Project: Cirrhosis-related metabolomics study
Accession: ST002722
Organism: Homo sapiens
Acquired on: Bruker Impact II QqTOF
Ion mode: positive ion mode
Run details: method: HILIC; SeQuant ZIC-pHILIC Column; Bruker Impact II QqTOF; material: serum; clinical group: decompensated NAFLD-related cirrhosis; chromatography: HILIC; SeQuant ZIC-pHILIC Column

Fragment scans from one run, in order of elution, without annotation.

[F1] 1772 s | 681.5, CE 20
intense (over 25%): 664.5, 663.5. moderate (5 to 25%): 665.5, 607.4.

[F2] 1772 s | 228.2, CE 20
intense (over 25%): 109.1, 97.1, 95.1, 81.1, 67.1.

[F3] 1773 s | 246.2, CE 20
intense (over 25%): 246.2.

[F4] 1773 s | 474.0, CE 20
intense (over 25%): 474.0.

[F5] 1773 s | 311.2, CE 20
intense (over 25%): 311.2, 91.1.

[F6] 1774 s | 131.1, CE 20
intense (over 25%): 73.1.

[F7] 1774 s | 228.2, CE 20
intense (over 25%): 109.1, 97.1, 95.1, 83.1, 81.1, 69.1, 67.1.

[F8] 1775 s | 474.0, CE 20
intense (over 25%): 474.0.

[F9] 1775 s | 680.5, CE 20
intense (over 25%): 664.5, 663.5, 607.4.

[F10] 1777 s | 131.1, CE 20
intense (over 25%): 131.1, 86.1, 73.1.

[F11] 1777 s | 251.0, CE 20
intense (over 25%): 251.0, 242.0, 224.0, 197.0.

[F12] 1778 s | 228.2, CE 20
intense (over 25%): 109.1, 95.1, 81.1, 67.1.

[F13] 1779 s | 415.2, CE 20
intense (over 25%): 119.1.

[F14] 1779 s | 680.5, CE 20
intense (over 25%): 664.5, 663.5. moderate (5 to 25%): 665.5, 607.4.

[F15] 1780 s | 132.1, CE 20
intense (over 25%): 86.1, 73.1.

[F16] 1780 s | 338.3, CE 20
intense (over 25%): 338.4, 90.1.

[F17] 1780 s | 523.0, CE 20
intense (over 25%): 273.0.

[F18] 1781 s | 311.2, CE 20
intense (over 25%): 311.2, 91.1.

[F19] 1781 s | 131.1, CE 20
intense (over 25%): 86.1, 73.1.

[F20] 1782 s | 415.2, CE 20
intense (over 25%): 119.1.

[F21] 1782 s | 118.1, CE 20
intense (over 25%): 72.1.

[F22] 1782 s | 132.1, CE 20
intense (over 25%): 86.1, 73.1.

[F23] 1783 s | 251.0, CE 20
intense (over 25%): 251.0, 242.0, 224.0, 197.0.

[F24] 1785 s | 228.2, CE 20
intense (over 25%): 109.1, 95.1, 81.1, 67.1.

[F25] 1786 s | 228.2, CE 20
intense (over 25%): 193.2, 175.2, 109.1, 97.1, 95.1, 83.1, 81.1, 67.1.

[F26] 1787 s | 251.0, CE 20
intense (over 25%): 251.0, 242.0, 224.0, 197.0.

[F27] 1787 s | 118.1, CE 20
intense (over 25%): 72.1.

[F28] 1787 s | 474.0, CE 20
intense (over 25%): 474.0, 465.0.

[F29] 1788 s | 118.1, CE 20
intense (over 25%): 72.1.

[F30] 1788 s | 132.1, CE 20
intense (over 25%): 73.1.

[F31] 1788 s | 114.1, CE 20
intense (over 25%): 114.1.

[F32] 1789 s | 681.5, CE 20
intense (over 25%): 664.5, 663.5, 607.4.

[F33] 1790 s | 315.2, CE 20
intense (over 25%): 315.2, 91.1.

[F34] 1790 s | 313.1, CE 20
intense (over 25%): 91.1.

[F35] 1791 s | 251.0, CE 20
intense (over 25%): 251.0, 242.0, 224.0, 197.0.

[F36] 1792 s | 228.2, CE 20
intense (over 25%): 109.1, 95.1, 81.1, 67.1.

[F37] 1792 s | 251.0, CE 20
intense (over 25%): 251.0, 242.0, 224.0, 197.0.

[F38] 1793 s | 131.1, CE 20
intense (over 25%): 86.1, 73.1.

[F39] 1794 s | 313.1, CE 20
intense (over 25%): 149.0, 91.1.

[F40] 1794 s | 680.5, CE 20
intense (over 25%): 664.5, 663.5, 607.4. moderate (5 to 25%): 665.5.

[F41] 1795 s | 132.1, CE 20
intense (over 25%): 86.1, 73.1.

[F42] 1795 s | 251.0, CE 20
intense (over 25%): 251.0, 242.0, 224.0, 197.0.

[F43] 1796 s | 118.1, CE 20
intense (over 25%): 72.1.

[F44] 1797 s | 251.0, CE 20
intense (over 25%): 251.0, 242.0, 224.0, 197.0.

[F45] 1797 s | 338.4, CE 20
intense (over 25%): 338.4, 90.1.

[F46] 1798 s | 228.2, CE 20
intense (over 25%): 175.2, 109.1, 95.1, 81.1, 69.1, 67.1.

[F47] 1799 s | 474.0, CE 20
intense (over 25%): 474.0.

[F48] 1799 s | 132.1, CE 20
intense (over 25%): 86.1, 73.1.

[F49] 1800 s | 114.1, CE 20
intense (over 25%): 70.1.

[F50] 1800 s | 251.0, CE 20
intense (over 25%): 251.0, 242.0, 224.0.

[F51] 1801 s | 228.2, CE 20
intense (over 25%): 109.1, 97.1, 95.1, 83.1, 69.1, 67.1.

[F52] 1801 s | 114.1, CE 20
intense (over 25%): 114.1.

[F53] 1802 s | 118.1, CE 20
intense (over 25%): 72.1.

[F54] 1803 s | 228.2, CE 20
intense (over 25%): 109.1, 95.1, 83.1, 81.1, 69.1, 67.1.

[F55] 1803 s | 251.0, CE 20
intense (over 25%): 251.0, 242.0, 224.0, 197.0.

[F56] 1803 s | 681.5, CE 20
intense (over 25%): 664.5, 663.5. moderate (5 to 25%): 607.4.

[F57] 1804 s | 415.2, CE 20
intense (over 25%): 119.1.

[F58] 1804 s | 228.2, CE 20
intense (over 25%): 109.1, 95.1, 83.1, 81.1, 67.1.

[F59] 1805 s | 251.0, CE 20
intense (over 25%): 251.0, 242.0, 224.0, 197.0.

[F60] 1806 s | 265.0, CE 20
intense (over 25%): 252.0, 251.0, 242.0, 224.0.

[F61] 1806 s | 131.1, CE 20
intense (over 25%): 86.1, 73.1.

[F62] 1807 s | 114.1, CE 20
intense (over 25%): 114.1.

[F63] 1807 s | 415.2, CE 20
intense (over 25%): 119.1.
